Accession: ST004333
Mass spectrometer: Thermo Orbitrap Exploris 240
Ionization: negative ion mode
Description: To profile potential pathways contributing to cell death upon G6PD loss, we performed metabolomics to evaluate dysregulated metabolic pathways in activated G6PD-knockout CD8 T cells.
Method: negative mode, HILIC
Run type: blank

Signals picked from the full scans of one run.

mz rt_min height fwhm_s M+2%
94.981 1.08 2.4e6 13 -
172.958 1.16 8.3e5 7 -
154.947 1.18 2.0e5 77 -
172.958 1.23 8.3e5 59 -
196.994 1.23 2.5e5 13 -
112.986 1.28 4.5e5 9 -
179.038 1.30 1.1e5 6 -
118.005 1.35 2.3e5 13 -
112.986 1.37 4.6e5 7 -
118.005 1.45 2.3e5 27 -
194.940 1.45 1.6e5 28 -
196.994 1.47 2.5e5 9 -
179.038 1.47 1.1e5 10 -
112.986 1.62 4.6e5 16 -
89.024 1.62 3.0e5 25 -
121.030 1.62 1.9e5 7 -
179.038 1.62 1.2e5 7 -
194.940 1.67 1.5e5 45 -
188.939 1.80 1.4e5 66 -
94.981 1.85 1.9e6 6 -
112.986 1.85 4.4e5 6 -
196.994 1.85 2.1e5 37 -
489.278 1.95 2.8e5 10 5
89.024 1.97 3.3e5 13 -
534.303 1.97 2.9e5 8 4
484.306 1.99 8.6e5 8 4
473.283 1.99 5.2e5 8 5
294.982 1.99 4.5e5 10 -
312.973 1.99 1.7e5 10 -
456.274 1.99 1.5e5 8 -
94.981 2.02 2.1e6 13 -
325.184 2.02 1.4e6 10 4
339.200 2.02 7.4e5 10 4
311.169 2.04 1.5e6 8 4
297.153 2.04 5.2e5 10 4
315.137 2.04 4.4e5 8 -
155.002 2.04 3.8e5 61 -
250.145 2.04 1.6e5 8 -
283.111 2.06 3.3e5 8 -
434.309 2.06 2.5e5 8 -
112.986 2.08 6.2e5 7 -
135.945 2.11 4.0e5 23 37
184.938 2.11 1.1e5 20 -
112.986 2.16 8.5e5 29 -
253.145 2.18 2.7e5 12 -
282.021 2.18 1.2e5 9 -
248.080 2.25 7.0e5 7 -
299.259 2.25 1.5e5 7 -
241.072 2.25 1.1e5 7 -
271.228 2.30 1.8e5 7 -
82.954 2.32 2.1e5 11 -
339.327 2.32 1.6e5 7 -
119.017 2.34 4.8e5 60 -
232.024 2.34 3.1e5 5 -
126.905 2.34 1.9e5 31 -
397.226 2.34 1.1e5 25 -
654.303 2.36 6.7e6 8 5
94.981 2.36 2.6e6 16 -
311.296 2.36 2.1e6 6 2
626.271 2.36 1.6e6 8 4
335.153 2.36 7.7e5 5 -
297.280 2.36 5.1e5 5 -
72.701 2.36 3.3e5 6 -
284.256 2.36 3.0e5 4 -
668.282 2.36 2.6e5 9 -
717.298 2.36 2.3e5 11 -
671.313 2.36 1.6e5 6 -
251.129 2.36 1.3e5 7 -
670.298 2.36 1.3e5 9 -
313.286 2.36 1.0e5 6 -
283.264 2.37 2.4e8 6 2
567.536 2.37 1.9e6 5 7
70.817 2.37 7.2e5 6 -
379.252 2.37 6.9e5 5 -
269.140 2.37 6.4e5 7 -
343.285 2.37 2.5e5 5 -
367.246 2.37 2.1e5 7 -
70.816 2.37 1.5e5 7 -
388.155 2.37 1.3e5 9 -
71.067 2.37 1.2e5 6 -
281.249 2.39 2.4e6 6 31
924.575 2.39 3.4e5 5 -
345.281 2.39 2.1e5 6 -
323.257 2.39 1.5e5 4 -
553.520 2.39 1.4e5 4 -
269.249 2.40 1.3e7 6 1
539.505 2.40 3.7e6 5 6
672.293 2.40 1.6e6 7 4
942.566 2.40 7.0e5 7 15
207.139 2.40 5.0e5 8 -
73.029 2.40 3.9e5 32 -
256.243 2.40 3.5e5 7 -
279.233 2.40 3.5e5 7 -
282.281 2.40 2.9e5 7 -
315.075 2.40 2.1e5 8 -
284.276 2.40 2.0e5 6 -
434.308 2.40 2.0e5 7 -
476.276 2.40 1.3e5 9 -
662.328 2.40 1.1e5 6 -
240.063 2.40 1.1e5 9 -
254.249 2.40 1.1e5 8 -
100.934 2.40 1.0e5 8 -
255.233 2.42 4.2e8 6 1
511.473 2.42 4.6e6 5 5
700.324 2.42 4.2e6 9 6
690.284 2.42 3.6e6 9 5
914.534 2.42 2.4e6 5 15
202.079 2.42 1.3e6 12 -
721.290 2.42 1.0e6 8 7
896.544 2.42 9.9e5 5 12
640.303 2.42 9.8e5 8 -
351.220 2.42 8.9e5 7 -
284.260 2.42 8.8e5 6 -
79.814 2.42 7.8e5 6 -
886.503 2.42 6.2e5 5 11
256.227 2.42 5.6e5 5 -
315.254 2.42 4.8e5 7 104
227.716 2.42 4.5e5 7 -
612.272 2.42 4.1e5 6 -
682.334 2.42 3.7e5 9 -
638.288 2.42 3.6e5 8 -
171.103 2.42 3.5e5 6 -
750.305 2.42 3.5e5 7 -
734.311 2.42 3.4e5 7 -
525.489 2.42 3.2e5 5 -
267.233 2.42 3.1e5 6 -
328.286 2.42 3.1e5 13 -
344.280 2.42 3.0e5 6 -
341.269 2.42 2.9e5 6 -
753.280 2.42 2.9e5 7 -
516.288 2.42 2.9e5 8 -
868.512 2.42 2.8e5 5 -
314.077 2.42 2.4e5 7 -
409.311 2.42 2.3e5 6 -
550.334 2.42 2.2e5 7 -
149.010 2.42 1.9e5 11 -
675.268 2.42 1.9e5 6 -
258.240 2.42 1.8e5 5 -
301.239 2.42 1.8e5 4 -
179.038 2.42 1.8e5 62 -
77.815 2.42 1.6e5 9 -
166.040 2.42 1.6e5 10 -
693.258 2.42 1.5e5 7 -
735.269 2.42 1.4e5 7 -
702.304 2.42 1.3e5 8 -
622.312 2.42 1.3e5 6 -
500.337 2.42 1.2e5 7 -
496.282 2.42 1.2e5 6 -
298.239 2.42 1.1e5 4 -
878.554 2.42 1.1e5 4 -
680.318 2.42 1.1e5 9 -
556.301 2.42 1.0e5 8 -
337.236 2.42 1.0e5 6 -
241.217 2.44 9.3e6 6 1
312.291 2.44 4.4e6 9 2
447.134 2.44 7.4e5 6 -
703.299 2.44 6.9e5 9 9
223.028 2.44 5.2e5 9 -
253.218 2.44 3.8e5 7 106
695.312 2.44 3.3e5 7 -
240.059 2.44 3.2e5 8 -
303.233 2.44 2.7e5 6 -
91.022 2.44 2.6e5 7 -
732.295 2.44 2.5e5 7 -
339.215 2.44 2.1e5 6 -
187.098 2.44 1.9e5 7 -
76.699 2.44 1.4e5 9 -
497.457 2.44 1.4e5 4 -
900.519 2.44 1.4e5 3 -
384.312 2.44 1.3e5 5 -
295.226 2.44 1.1e5 6 -
598.275 2.44 1.1e5 9 -
341.004 2.44 1.0e5 11 -
718.315 2.45 1.7e7 8 5
239.060 2.45 2.1e6 8 -
658.294 2.45 3.4e5 9 -
121.030 2.45 2.9e5 72 -
697.292 2.45 2.7e5 6 -
299.202 2.45 2.2e5 6 -
227.719 2.45 2.1e5 6 -
737.284 2.45 1.6e5 7 -
301.217 2.45 1.4e5 8 -
357.937 2.45 1.3e5 15 -
407.295 2.45 1.2e5 6 -
227.202 2.47 7.6e6 6 1
94.981 2.47 2.4e6 5 -
354.301 2.47 5.3e5 7 -
277.181 2.47 3.0e5 6 -
79.925 2.47 2.5e5 8 -
296.259 2.48 7.0e5 7 -
297.243 2.48 6.6e5 8 -
326.270 2.48 3.6e5 10 -
443.247 2.48 2.2e5 6 -
452.411 2.48 2.1e5 5 -
407.247 2.48 1.2e5 5 -
233.155 2.50 6.7e6 7 1
293.176 2.50 6.0e6 6 1
213.186 2.50 1.5e6 6 -
356.171 2.50 1.0e6 6 -
268.228 2.50 4.4e5 7 -
